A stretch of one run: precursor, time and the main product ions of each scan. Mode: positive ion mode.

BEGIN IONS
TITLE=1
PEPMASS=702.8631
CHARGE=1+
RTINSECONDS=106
90.977 69
158.964 141
226.952 999
294.939 62
362.927 192
430.915 49
END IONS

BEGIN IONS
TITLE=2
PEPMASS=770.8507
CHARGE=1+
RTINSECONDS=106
90.977 67
158.964 141
226.952 999
294.939 64
362.926 244
430.914 106
END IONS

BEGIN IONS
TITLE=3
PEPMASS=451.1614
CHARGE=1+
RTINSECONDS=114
104.108 54
136.062 175
184.064 999
268.104 182
END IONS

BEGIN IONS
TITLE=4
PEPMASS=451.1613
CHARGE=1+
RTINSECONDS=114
104.107 66
135.055 65
136.062 164
184.064 999
268.104 154
335.007 49
END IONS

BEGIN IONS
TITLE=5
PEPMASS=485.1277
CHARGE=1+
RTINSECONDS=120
51.958 18
82.930 20
104.996 18
153.018 229
185.041 38
203.053 226
274.099 20
323.074 218
334.999 50
335.033 30
435.213 26
485.122 999
END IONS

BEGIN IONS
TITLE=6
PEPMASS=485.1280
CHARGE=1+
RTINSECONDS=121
81.016 13
97.028 15
143.009 17
153.018 194
167.875 17
171.028 29
185.041 35
190.952 15
203.053 279
323.074 256
347.091 21
366.012 15
395.093 23
458.066 18
485.122 999
END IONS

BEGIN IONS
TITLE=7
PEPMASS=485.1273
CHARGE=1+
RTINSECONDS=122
96.964 15
101.014 12
153.019 194
171.028 13
185.041 21
203.053 249
305.064 22
323.074 204
455.147 24
485.123 999
END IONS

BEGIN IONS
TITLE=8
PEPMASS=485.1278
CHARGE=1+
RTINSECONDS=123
64.948 11
139.038 15
153.018 174
171.028 14
185.041 20
203.053 245
305.063 20
323.074 196
485.123 999
END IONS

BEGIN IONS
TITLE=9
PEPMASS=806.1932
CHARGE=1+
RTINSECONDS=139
139.064 53
209.961 64
219.943 66
237.991 76
249.993 547
292.003 62
310.014 75
364.025 89
379.031 100
382.034 999
383.043 94
386.045 93
399.127 226
400.130 185
412.046 343
429.137 435
430.142 437
549.934 64
656.550 69
END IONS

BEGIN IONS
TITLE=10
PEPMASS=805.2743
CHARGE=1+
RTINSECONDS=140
183.031 48
334.925 58
334.963 118
335.017 49
399.128 500
429.137 999
670.534 49
746.382 67
END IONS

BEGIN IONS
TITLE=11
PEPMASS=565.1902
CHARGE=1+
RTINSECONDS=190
62.894 44
105.137 47
219.062 58
334.942 94
334.982 137
335.060 67
368.108 85
403.137 261
442.259 48
565.189 999
END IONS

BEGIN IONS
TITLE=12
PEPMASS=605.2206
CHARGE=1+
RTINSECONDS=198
56.939 24
82.936 40
136.848 30
147.867 28
153.017 28
293.091 75
333.225 36
334.950 75
334.986 57
407.122 109
443.169 148
552.707 35
605.221 999
END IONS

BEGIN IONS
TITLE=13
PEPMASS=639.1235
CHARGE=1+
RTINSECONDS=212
219.017 72
237.008 62
255.017 66
279.018 76
321.029 63
339.039 999
357.050 549
477.070 325
END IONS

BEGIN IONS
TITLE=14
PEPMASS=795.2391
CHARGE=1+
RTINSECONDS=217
239.059 57
257.070 90
295.086 164
313.096 208
457.139 999
END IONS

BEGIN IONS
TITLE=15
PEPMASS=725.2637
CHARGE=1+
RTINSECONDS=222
366.130 101
424.147 58
515.185 128
725.262 999
END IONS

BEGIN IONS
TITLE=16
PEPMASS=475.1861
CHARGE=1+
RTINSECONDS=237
85.029 46
158.997 91
205.002 85
219.018 42
223.013 45
243.053 56
265.023 116
285.137 103
309.138 999
327.148 447
369.158 116
429.180 162
447.190 80
475.188 581
END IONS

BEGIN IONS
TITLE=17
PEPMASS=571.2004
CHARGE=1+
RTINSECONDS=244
70.985 14
125.019 18
127.038 20
137.060 22
153.018 94
171.028 21
183.101 22
249.113 184
250.116 229
284.303 21
315.071 31
334.951 27
357.115 26
571.200 999
END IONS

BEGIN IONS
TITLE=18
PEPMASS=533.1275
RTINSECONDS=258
167.071 27
181.050 19
221.042 33
231.101 9
335.074 179
367.179 18
371.112 25
383.149 9
385.164 10
401.161 9
533.127 999
END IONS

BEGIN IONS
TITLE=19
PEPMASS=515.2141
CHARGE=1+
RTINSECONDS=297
221.115 516
317.085 999
END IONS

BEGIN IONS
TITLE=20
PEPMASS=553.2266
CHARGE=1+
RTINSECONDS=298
82.931 10
137.059 14
204.914 9
335.067 14
335.099 17
345.138 11
383.166 22
385.181 25
391.208 112
411.128 12
429.417 10
447.184 225
553.224 999
END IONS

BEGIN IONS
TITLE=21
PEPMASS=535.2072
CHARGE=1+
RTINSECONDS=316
143.002 41
155.002 30
181.051 32
201.007 73
231.018 62
249.028 196
267.038 62
279.039 134
291.039 725
309.049 117
415.164 484
433.174 143
457.170 49
475.185 62
535.206 999
END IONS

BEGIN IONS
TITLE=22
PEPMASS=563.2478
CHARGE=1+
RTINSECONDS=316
56.944 34
67.014 34
127.112 43
159.894 40
177.088 439
193.120 73
207.099 436
223.130 180
250.189 50
253.141 302
253.165 55
283.151 104
329.194 111
335.076 71
335.110 75
365.155 115
383.169 50
385.153 55
489.142 48
517.197 60
563.243 999
END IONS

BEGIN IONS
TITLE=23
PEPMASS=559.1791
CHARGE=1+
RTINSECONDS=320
52.133 41
63.203 41
71.193 48
92.203 44
99.314 44
113.367 45
331.100 438
559.178 999
END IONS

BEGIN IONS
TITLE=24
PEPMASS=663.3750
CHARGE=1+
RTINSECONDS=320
76.088 54
335.094 103
335.128 137
335.161 99
377.141 78
501.323 999
547.332 74
663.370 230
END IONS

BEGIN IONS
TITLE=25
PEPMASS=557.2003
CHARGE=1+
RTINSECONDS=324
77.080 126
91.055 433
98.950 121
112.088 128
223.915 164
275.039 166
333.080 409
335.095 230
395.240 999
418.337 178
493.065 360
498.198 158
557.200 578
END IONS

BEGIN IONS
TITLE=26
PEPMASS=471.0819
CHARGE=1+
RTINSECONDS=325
82.003 115
142.962 129
158.997 865
165.092 307
177.006 433
181.050 180
185.012 820
189.006 225
201.006 376
203.022 329
219.018 999
240.804 156
243.016 206
245.032 394
255.017 176
286.953 183
321.025 239
333.047 480
333.081 220
335.092 263
369.048 314
411.058 184
453.067 223
END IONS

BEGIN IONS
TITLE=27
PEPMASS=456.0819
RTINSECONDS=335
121.029 999
122.032 44
139.039 170
265.071 85
412.201 84
END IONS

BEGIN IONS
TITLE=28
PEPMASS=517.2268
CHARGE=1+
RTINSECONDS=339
223.131 197
317.084 999
517.226 861
END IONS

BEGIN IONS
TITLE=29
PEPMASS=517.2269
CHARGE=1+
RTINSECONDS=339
223.131 115
317.084 571
517.226 999
END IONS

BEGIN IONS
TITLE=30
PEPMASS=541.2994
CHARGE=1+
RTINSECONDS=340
335.113 40
335.152 60
379.246 991
541.298 999
END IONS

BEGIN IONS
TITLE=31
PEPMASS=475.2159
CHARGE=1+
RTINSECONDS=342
165.091 52
222.958 37
271.908 41
317.084 657
337.053 210
355.062 91
379.713 41
406.885 40
439.842 38
457.072 180
475.216 999
END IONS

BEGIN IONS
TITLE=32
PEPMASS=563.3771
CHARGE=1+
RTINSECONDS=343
59.050 45
70.049 51
78.944 47
115.942 51
177.089 999
191.071 83
193.119 112
196.963 57
207.099 977
223.131 448
246.764 56
253.141 643
283.151 262
299.181 63
329.193 186
335.136 169
335.173 105
369.227 69
END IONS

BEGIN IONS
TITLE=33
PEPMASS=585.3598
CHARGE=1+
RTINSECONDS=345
51.060 17
82.927 27
121.029 105
159.803 21
303.050 286
335.115 40
335.152 78
335.212 25
335.231 22
370.815 24
467.258 42
585.361 999
END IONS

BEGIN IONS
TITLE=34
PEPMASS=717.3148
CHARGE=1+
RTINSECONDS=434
56.029 29
71.096 32
73.026 31
103.987 32
110.125 34
166.930 31
272.075 36
335.250 39
335.285 121
424.088 37
533.592 39
549.602 36
619.244 101
643.239 132
644.249 170
717.314 999
END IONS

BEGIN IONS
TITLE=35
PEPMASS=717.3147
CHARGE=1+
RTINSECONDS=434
75.000 52
123.897 54
127.932 56
189.055 58
231.940 56
512.930 65
541.574 55
566.319 75
576.509 89
619.239 60
643.242 149
644.246 117
699.302 102
717.312 999
END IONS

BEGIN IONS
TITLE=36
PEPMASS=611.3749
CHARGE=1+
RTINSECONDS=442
52.954 25
75.033 37
78.908 29
323.821 38
335.222 75
335.257 67
347.179 205
356.071 49
380.435 34
433.253 214
465.279 44
493.274 342
579.350 58
611.374 999
END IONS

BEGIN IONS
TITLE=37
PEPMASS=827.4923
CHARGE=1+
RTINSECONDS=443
104.027 39
111.152 41
184.073 96
335.199 42
335.237 77
335.268 49
533.271 162
535.288 165
714.702 44
827.491 999
END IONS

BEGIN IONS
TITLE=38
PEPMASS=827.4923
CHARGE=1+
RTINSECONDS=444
63.093 20
92.117 24
93.008 21
147.044 28
184.074 73
315.193 44
358.316 24
391.323 26
458.865 24
533.272 146
535.287 166
677.523 28
769.443 33
827.492 999
END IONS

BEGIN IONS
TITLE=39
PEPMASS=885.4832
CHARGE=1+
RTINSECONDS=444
82.883 44
82.924 43
188.865 50
335.230 85
335.265 100
358.279 41
363.889 45
561.361 48
626.086 53
629.243 150
659.364 87
707.456 54
853.138 55
885.482 999
END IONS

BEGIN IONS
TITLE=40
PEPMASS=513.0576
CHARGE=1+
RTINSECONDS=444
103.000 11
127.015 10
135.081 14
215.216 12
299.176 9
328.875 11
385.182 50
436.017 124
439.232 31
486.559 11
513.057 999
END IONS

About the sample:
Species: Quercus rubra
Mass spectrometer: Orbitrap Fusion
Material: stem
Setting: botanical garden, adult live plants
Project: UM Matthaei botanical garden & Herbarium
